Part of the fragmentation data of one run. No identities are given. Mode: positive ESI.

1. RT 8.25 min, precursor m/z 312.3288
{"peaks": [[312.3267, 9999], [283.2529, 451], [310.3165, 352], [251.2414, 297], [253.2297, 275], [257.2308, 231], [283.1671, 187], [275.1971, 176]]}

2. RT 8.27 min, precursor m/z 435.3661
{"peaks": [[98.9845, 9999], [116.9950, 1463], [267.1703, 1069], [311.2886, 788], [234.1851, 544], [165.0182, 507], [99.9870, 488], [283.2516, 488], [93.0690, 469], [282.2749, 469], [215.9911, 431], [248.9936, 431], [317.3191, 431], [389.2085, 413], [270.3203, 394], [228.9992, 319], [285.2288, 319]]}

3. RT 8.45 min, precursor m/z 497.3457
{"peaks": [[497.3412, 9999], [494.5615, 4043], [495.5806, 1622], [495.3672, 1250], [208.2092, 1223], [283.2628, 1197], [494.3493, 1064], [457.0710, 984], [189.0922, 904], [325.9334, 878], [311.3000, 851], [477.5550, 825], [83.0872, 798], [227.2075, 798], [494.4554, 771], [453.3346, 745], [107.0861, 718], [191.1839, 718], [194.1952, 718], [184.2016, 691], [247.2106, 665], [298.2664, 665], [437.3708, 665], [377.3357, 558], [318.3273, 532], [495.2341, 532], [433.3343, 479], [375.3681, 452]]}

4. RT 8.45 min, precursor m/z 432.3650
{"peaks": [[98.9840, 9999], [416.3587, 1693], [156.1463, 1214], [165.0932, 1214], [109.1010, 991], [325.3180, 958], [133.0826, 895], [297.1100, 862], [170.1260, 799], [250.0220, 767], [123.1056, 735], [187.1415, 703], [197.0108, 703], [283.0806, 703], [430.2780, 703], [285.1078, 671], [351.1801, 671], [354.2303, 671], [116.9908, 639], [85.0991, 607], [312.2902, 607], [372.8046, 607], [267.0763, 575], [281.1074, 575], [326.3117, 543], [391.2934, 543]]}

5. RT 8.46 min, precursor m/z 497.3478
{"peaks": [[497.3425, 9999], [98.9844, 1570], [87.0421, 1307], [171.1448, 1106], [494.5506, 986], [495.5655, 925], [133.0845, 825], [494.3525, 805], [192.8680, 745], [311.2837, 704], [495.3724, 704], [171.0140, 644], [130.0619, 604], [162.9083, 563], [169.1934, 563], [320.3297, 563], [376.3808, 563], [196.0644, 543], [284.2602, 523], [420.7303, 523], [494.6668, 523], [116.9990, 503], [495.2446, 483], [495.4268, 483], [336.3173, 402], [99.1142, 382], [311.8154, 382], [393.3076, 382], [339.3296, 362], [402.2406, 362], [232.1482, 342], [317.3282, 342], [495.5193, 342]]}

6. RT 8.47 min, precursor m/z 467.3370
{"peaks": [[467.3370, 9999], [121.0976, 584], [283.1712, 519], [344.2961, 503], [304.1675, 454], [123.1144, 438], [133.1004, 438], [234.0622, 438], [212.2401, 406], [223.0586, 373], [342.2857, 373], [227.0360, 341], [435.2727, 341], [133.0881, 325], [227.1940, 325], [284.9761, 325], [266.2601, 308], [464.4169, 308], [465.3062, 276], [183.8369, 260]]}

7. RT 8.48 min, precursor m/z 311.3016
{"peaks": [[309.2784, 9999], [99.0834, 6847], [111.1247, 5739], [291.0219, 5182], [252.1850, 4813], [254.2657, 3702]]}

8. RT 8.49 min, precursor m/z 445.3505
{"peaks": [[311.2934, 9999], [312.2965, 2014], [443.3070, 1391], [203.1418, 586], [443.2223, 586], [357.1936, 568], [443.3607, 568], [87.0426, 549], [123.1180, 531], [86.0958, 494], [197.1140, 494], [313.2944, 476], [359.0216, 476], [400.2216, 476], [119.0800, 458], [195.1232, 458], [190.0713, 439], [399.2493, 421], [393.3794, 403], [254.1586, 384], [443.2597, 384], [95.0869, 311], [402.4075, 293], [415.3400, 293]]}

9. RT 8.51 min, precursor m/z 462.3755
{"peaks": [[311.2977, 9999], [312.2975, 4460], [341.1420, 1784], [227.2052, 1631], [177.1230, 1261], [447.3964, 1200], [232.1358, 1169], [89.0599, 984], [167.0527, 984], [281.0520, 892], [203.0544, 862], [297.0854, 862], [371.3289, 769], [155.1759, 707], [312.0564, 677], [210.0154, 646], [313.8325, 646], [326.2419, 646], [340.3146, 615], [225.0411, 585], [441.3275, 585], [312.9692, 554]]}

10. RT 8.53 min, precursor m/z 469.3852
{"peaks": [[469.3898, 9999], [467.3338, 685], [467.5392, 422], [403.3547, 251], [228.2095, 244], [251.2573, 244], [177.1164, 237], [141.1245, 231], [239.1703, 191], [466.5208, 185], [351.3011, 171], [394.4454, 171], [83.0876, 158], [137.0987, 145], [379.1916, 145], [123.1106, 138], [126.0205, 138], [179.1197, 138], [406.4027, 138], [451.3534, 138], [311.2945, 132], [467.2570, 132], [407.3542, 119]]}

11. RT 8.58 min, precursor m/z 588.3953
{"peaks": [[227.2008, 9999], [588.3882, 5468], [117.0919, 1731], [228.2045, 1529], [586.0469, 835], [89.0600, 798], [115.1098, 687], [585.4319, 687], [558.0231, 671], [585.9117, 560], [586.4365, 485], [175.1310, 478], [586.4031, 478], [177.1191, 440], [171.1349, 403], [199.1716, 388], [255.2109, 388], [345.3517, 388], [405.3710, 358], [585.3882, 358], [309.2774, 328], [118.0918, 306], [233.1779, 306], [97.0997, 283], [134.0797, 283], [465.4046, 261], [142.0910, 254], [173.1540, 254], [109.1007, 246], [128.0711, 246], [316.2520, 246], [527.3979, 246], [571.4158, 246], [144.1040, 231], [163.1456, 231], [234.1606, 231]]}

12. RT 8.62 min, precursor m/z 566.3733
{"peaks": [[566.3762, 9999], [227.1994, 9569], [282.2780, 2527], [228.2031, 1844], [310.3129, 1305], [89.0609, 1019], [564.4072, 683], [199.1695, 652], [133.0858, 550], [233.1761, 530], [255.2303, 520], [87.0462, 479], [256.2371, 479], [283.2591, 479], [522.0176, 408], [204.1517, 387], [563.3701, 387], [90.0645, 377], [281.2944, 377], [309.2168, 367], [309.2799, 367], [121.0975, 357], [86.0608, 347], [311.3114, 347], [157.1238, 336], [175.1313, 306], [311.2597, 306], [509.4075, 306], [176.1350, 296], [118.0610, 285], [221.1430, 285], [251.0558, 285], [283.2067, 285], [199.1367, 275], [320.1560, 265]]}

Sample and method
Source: Homo sapiens
Mass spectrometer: maXis impact HD
Preparation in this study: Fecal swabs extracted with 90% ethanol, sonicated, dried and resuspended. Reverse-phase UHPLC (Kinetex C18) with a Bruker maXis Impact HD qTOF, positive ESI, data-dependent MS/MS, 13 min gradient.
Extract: 90% ethanol-water
Method: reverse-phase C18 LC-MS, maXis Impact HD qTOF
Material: stool (fecal swab)
Data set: American Gut Phase 1 - Metabolomics
